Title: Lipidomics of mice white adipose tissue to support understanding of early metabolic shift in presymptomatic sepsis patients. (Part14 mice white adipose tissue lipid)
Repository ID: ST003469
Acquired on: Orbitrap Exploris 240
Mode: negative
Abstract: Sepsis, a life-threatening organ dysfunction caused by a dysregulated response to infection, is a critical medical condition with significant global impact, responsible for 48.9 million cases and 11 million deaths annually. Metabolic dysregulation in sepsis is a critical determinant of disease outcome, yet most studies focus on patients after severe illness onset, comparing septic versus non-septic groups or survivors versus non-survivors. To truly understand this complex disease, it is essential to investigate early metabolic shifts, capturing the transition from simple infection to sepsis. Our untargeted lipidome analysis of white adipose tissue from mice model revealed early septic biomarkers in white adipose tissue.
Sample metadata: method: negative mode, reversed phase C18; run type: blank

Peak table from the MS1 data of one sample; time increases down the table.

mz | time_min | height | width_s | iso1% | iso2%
635.819 | 19.56 | 2.3e4 | 3 | - | -
250.982 | 19.57 | 2.9e4 | 53 | - | -
344.997 | 19.57 | 2.5e4 | 9 | - | -
666.059 | 19.57 | 2.5e4 | 7 | - | -
408.886 | 19.57 | 2.4e4 | 12 | - | -
893.810 | 19.57 | 2.4e4 | 8 | - | -
322.893 | 19.57 | 2.4e4 | 6 | - | -
876.822 | 19.59 | 3.1e4 | 12 | - | -
277.067 | 19.59 | 3.0e4 | 5 | - | -
327.180 | 19.59 | 2.6e4 | 20 | - | -
584.206 | 19.59 | 2.5e4 | 11 | - | -
789.789 | 19.60 | 3.0e4 | 19 | - | -
747.806 | 19.61 | 2.9e4 | 17 | - | -
825.824 | 19.61 | 2.8e4 | 3 | - | -
716.841 | 19.62 | 3.1e4 | 19 | - | -
427.862 | 19.62 | 3.0e4 | 50 | - | -
394.175 | 19.62 | 2.8e4 | 28 | - | -
918.805 | 19.62 | 2.8e4 | 9 | - | -
628.796 | 19.62 | 2.6e4 | 10 | - | -
866.795 | 19.62 | 2.5e4 | 5 | - | -
225.025 | 19.62 | 2.5e4 | 16 | - | -
530.867 | 19.63 | 2.5e4 | 24 | - | -
629.829 | 19.63 | 2.5e4 | 6 | - | -
576.175 | 19.64 | 3.1e4 | 88 | - | -
594.167 | 19.64 | 2.5e4 | 11 | - | -
624.861 | 19.64 | 2.4e4 | 7 | - | -
520.872 | 19.65 | 3.0e4 | 29 | - | -
322.904 | 19.65 | 2.9e4 | 5 | - | -
380.159 | 19.65 | 2.5e4 | 26 | - | -
528.852 | 19.65 | 2.4e4 | 5 | - | -
705.821 | 19.65 | 2.3e4 | 10 | - | -
536.153 | 19.66 | 3.4e4 | 24 | - | -
953.233 | 19.66 | 3.3e4 | 26 | 60 | -
776.813 | 19.66 | 2.8e4 | 14 | - | -
529.869 | 19.67 | 4.1e4 | 22 | - | -
569.846 | 19.67 | 2.9e4 | 41 | - | -
773.808 | 19.67 | 2.6e4 | 14 | - | -
563.837 | 19.67 | 2.3e4 | 11 | - | -
506.132 | 19.68 | 3.5e4 | 58 | - | -
788.778 | 19.68 | 3.3e4 | 14 | - | -
637.834 | 19.68 | 2.6e4 | 11 | - | -
707.844 | 19.68 | 2.5e4 | 21 | - | -
692.790 | 19.69 | 3.4e4 | 23 | - | -
331.979 | 19.69 | 3.0e4 | 23 | - | -
544.862 | 19.69 | 2.7e4 | 14 | - | -
245.893 | 19.69 | 2.5e4 | 9 | - | -
486.903 | 19.69 | 2.4e4 | 5 | - | -
844.799 | 19.71 | 2.9e4 | 5 | - | -
545.187 | 19.72 | 4.2e4 | 30 | - | -
462.879 | 19.72 | 2.7e4 | 9 | - | -
856.765 | 19.72 | 2.6e4 | 9 | - | -
463.114 | 19.73 | 2.8e4 | 99 | - | -
596.839 | 19.74 | 3.0e4 | 7 | - | -
461.881 | 19.74 | 2.6e4 | 78 | - | -
342.007 | 19.74 | 2.5e4 | 7 | - | -
543.163 | 19.74 | 2.4e4 | 5 | - | -
227.493 | 19.75 | 3.0e4 | 30 | - | -
825.824 | 19.75 | 2.7e4 | 11 | - | -
436.895 | 19.76 | 3.3e4 | 37 | - | -
666.841 | 19.76 | 3.0e4 | 18 | - | -
304.914 | 19.76 | 2.9e4 | 7 | - | -
734.830 | 19.76 | 2.7e4 | 13 | - | -
637.834 | 19.76 | 2.4e4 | 7 | - | -
584.815 | 19.77 | 4.2e4 | 10 | - | -
418.915 | 19.77 | 3.9e4 | 41 | - | -
475.175 | 19.77 | 3.4e4 | 29 | - | -
879.214 | 19.77 | 3.4e4 | 7 | - | -
893.810 | 19.77 | 3.2e4 | 6 | - | -
556.211 | 19.77 | 2.9e4 | 10 | - | -
876.822 | 19.77 | 2.9e4 | 5 | - | -
718.800 | 19.77 | 2.7e4 | 12 | - | -
547.184 | 19.77 | 2.6e4 | 10 | - | -
796.814 | 19.77 | 2.5e4 | 20 | - | -
665.845 | 19.77 | 2.3e4 | 7 | - | -
629.828 | 19.78 | 3.3e4 | 9 | - | -
666.060 | 19.78 | 2.6e4 | 5 | - | -
543.873 | 19.78 | 2.6e4 | 22 | - | -
489.214 | 19.79 | 3.8e4 | 96 | - | -
583.117 | 19.79 | 2.8e4 | 24 | - | -
216.937 | 19.80 | 3.6e4 | 16 | - | -
466.161 | 19.80 | 3.2e4 | 35 | - | -
434.892 | 19.80 | 2.7e4 | 3 | - | -
239.067 | 19.80 | 2.6e4 | 10 | - | -
273.918 | 19.82 | 5.6e4 | 45 | - | -
646.243 | 19.82 | 3.2e4 | 11 | - | -
508.877 | 19.82 | 3.2e4 | 26 | - | -
254.917 | 19.82 | 2.6e4 | 14 | - | -
327.180 | 19.82 | 2.5e4 | 12 | - | -
253.965 | 19.82 | 2.3e4 | 4 | - | -
434.862 | 19.83 | 4.9e4 | 45 | - | -
431.856 | 19.83 | 3.5e4 | 11 | - | -
840.790 | 19.83 | 3.3e4 | 33 | - | -
543.162 | 19.83 | 2.7e4 | 16 | - | -
449.855 | 19.84 | 3.7e4 | 33 | - | -
228.963 | 19.84 | 2.5e4 | 13 | - | -
554.890 | 19.85 | 3.9e4 | 17 | - | -
620.809 | 19.85 | 3.8e4 | 52 | - | -
419.319 | 19.85 | 3.5e4 | 43 | - | -
320.904 | 19.85 | 3.2e4 | 29 | - | -
461.881 | 19.85 | 2.7e4 | 5 | - | -
518.823 | 19.85 | 2.5e4 | 12 | - | -
485.886 | 19.86 | 4.9e4 | 58 | - | -
390.880 | 19.86 | 3.9e4 | 18 | - | -
342.969 | 19.86 | 3.2e4 | 43 | - | -
516.827 | 19.86 | 2.8e4 | 11 | - | -
864.800 | 19.86 | 2.7e4 | 5 | - | -
883.782 | 19.86 | 2.7e4 | 8 | - | -
444.939 | 19.86 | 2.6e4 | 21 | - | -
206.994 | 19.87 | 5.1e4 | 35 | - | -
776.813 | 19.87 | 3.4e4 | 26 | - | -
385.879 | 19.87 | 2.7e4 | 35 | - | -
370.886 | 19.88 | 2.9e4 | 16 | - | -
203.941 | 19.88 | 2.7e4 | 11 | - | -
612.848 | 19.88 | 2.5e4 | 9 | - | -
915.799 | 19.88 | 2.4e4 | 8 | - | -
366.874 | 19.89 | 6.0e4 | 70 | - | -
856.767 | 19.89 | 3.3e4 | 5 | - | -
760.777 | 19.89 | 3.2e4 | 11 | - | -
420.899 | 19.89 | 2.6e4 | 15 | - | -
584.206 | 19.89 | 2.5e4 | 7 | - | -
576.864 | 19.89 | 2.5e4 | 16 | - | -
341.109 | 19.89 | 2.3e4 | 15 | - | -
385.953 | 19.90 | 2.8e4 | 64 | - | -
346.881 | 19.90 | 2.5e4 | 4 | - | -
656.161 | 19.90 | 2.5e4 | 6 | - | -
307.923 | 19.90 | 2.3e4 | 16 | - | -
928.835 | 19.91 | 4.2e4 | 27 | - | -
250.982 | 19.91 | 3.2e4 | 10 | - | -
626.797 | 19.91 | 2.6e4 | 7 | - | -
492.820 | 19.91 | 2.4e4 | 9 | - | -
996.823 | 19.91 | 2.4e4 | 8 | - | -
585.829 | 19.92 | 5.3e4 | 14 | - | -
706.811 | 19.92 | 4.5e4 | 47 | - | -
667.857 | 19.92 | 3.4e4 | 60 | - | -
596.839 | 19.92 | 2.9e4 | 9 | - | -
535.289 | 19.92 | 2.5e4 | 7 | - | -
282.941 | 19.94 | 3.6e4 | 78 | - | -
309.895 | 19.94 | 2.9e4 | 11 | - | -
485.911 | 19.94 | 2.5e4 | 13 | - | -
561.840 | 19.95 | 4.3e4 | 30 | - | -
388.891 | 19.95 | 3.6e4 | 60 | - | -
650.812 | 19.95 | 2.5e4 | 9 | - | -
456.878 | 19.96 | 5.7e4 | 97 | - | -
224.028 | 19.96 | 3.4e4 | 13 | - | -
359.875 | 19.96 | 3.2e4 | 23 | - | -
227.494 | 19.96 | 2.7e4 | 44 | - | -
523.850 | 19.97 | 3.3e4 | 75 | - | -
228.846 | 19.97 | 3.3e4 | 11 | - | -
649.796 | 19.97 | 2.7e4 | 5 | - | -
918.806 | 19.98 | 3.9e4 | 19 | - | -
534.156 | 19.98 | 3.7e4 | 86 | - | -
893.810 | 19.98 | 3.0e4 | 5 | - | -
241.057 | 19.99 | 3.5e4 | 51 | - | -
735.844 | 19.99 | 3.3e4 | 24 | - | -
773.809 | 19.99 | 2.9e4 | 5 | - | -
493.852 | 20.00 | 5.7e4 | 25 | - | -
254.101 | 20.00 | 3.1e4 | 16 | - | -
288.937 | 20.00 | 2.3e4 | 7 | - | -
692.790 | 20.01 | 4.4e4 | 26 | - | -
417.925 | 20.01 | 2.3e4 | 15 | - | -
554.213 | 20.02 | 5.6e4 | 119 | - | -
422.230 | 20.02 | 3.6e4 | 19 | - | -
521.913 | 20.02 | 3.6e4 | 55 | - | -
635.819 | 20.02 | 2.3e4 | 17 | - | -
866.794 | 20.03 | 3.7e4 | 39 | - | -
381.958 | 20.03 | 3.2e4 | 35 | - | -
516.828 | 20.03 | 2.9e4 | 10 | - | -
665.844 | 20.05 | 3.1e4 | 18 | - | -
857.778 | 20.05 | 2.8e4 | 20 | - | -
353.200 | 20.05 | 2.7e4 | 14 | - | -
387.875 | 20.05 | 2.3e4 | 5 | - | -
461.881 | 20.07 | 3.9e4 | 31 | - | -
996.823 | 20.07 | 2.8e4 | 5 | - | -
696.781 | 20.08 | 2.5e4 | 3 | - | -
501.115 | 20.08 | 2.5e4 | 7 | - | -
363.869 | 20.08 | 2.4e4 | 11 | - | -
383.865 | 20.09 | 3.2e4 | 46 | - | -
952.235 | 20.10 | 2.8e4 | 20 | - | -
557.833 | 20.11 | 4.3e4 | 5 | - | -
219.863 | 20.11 | 3.3e4 | 11 | - | -
349.912 | 20.11 | 3.0e4 | 47 | - | -
506.132 | 20.11 | 2.9e4 | 18 | - | -
526.218 | 20.11 | 2.8e4 | 19 | - | -
785.772 | 20.11 | 2.8e4 | 4 | - | -
802.817 | 20.11 | 2.5e4 | 4 | - | -
734.829 | 20.12 | 3.6e4 | 55 | - | -
296.951 | 20.12 | 2.9e4 | 3 | - | -
492.821 | 20.12 | 2.7e4 | 7 | - | -
274.982 | 20.12 | 2.5e4 | 18 | - | -
277.067 | 20.12 | 2.4e4 | 16 | - | -
569.846 | 20.13 | 2.8e4 | 31 | - | -
495.849 | 20.13 | 2.7e4 | 30 | - | -
863.789 | 20.13 | 2.5e4 | 5 | - | -
611.832 | 20.14 | 3.9e4 | 72 | - | -
418.915 | 20.14 | 2.9e4 | 18 | - | -
508.122 | 20.14 | 2.7e4 | 21 | - | -
416.075 | 20.14 | 2.7e4 | 15 | - | -
646.243 | 20.15 | 3.3e4 | 23 | - | -
284.899 | 20.15 | 3.3e4 | 9 | - | -
326.903 | 20.15 | 2.9e4 | 9 | - | -
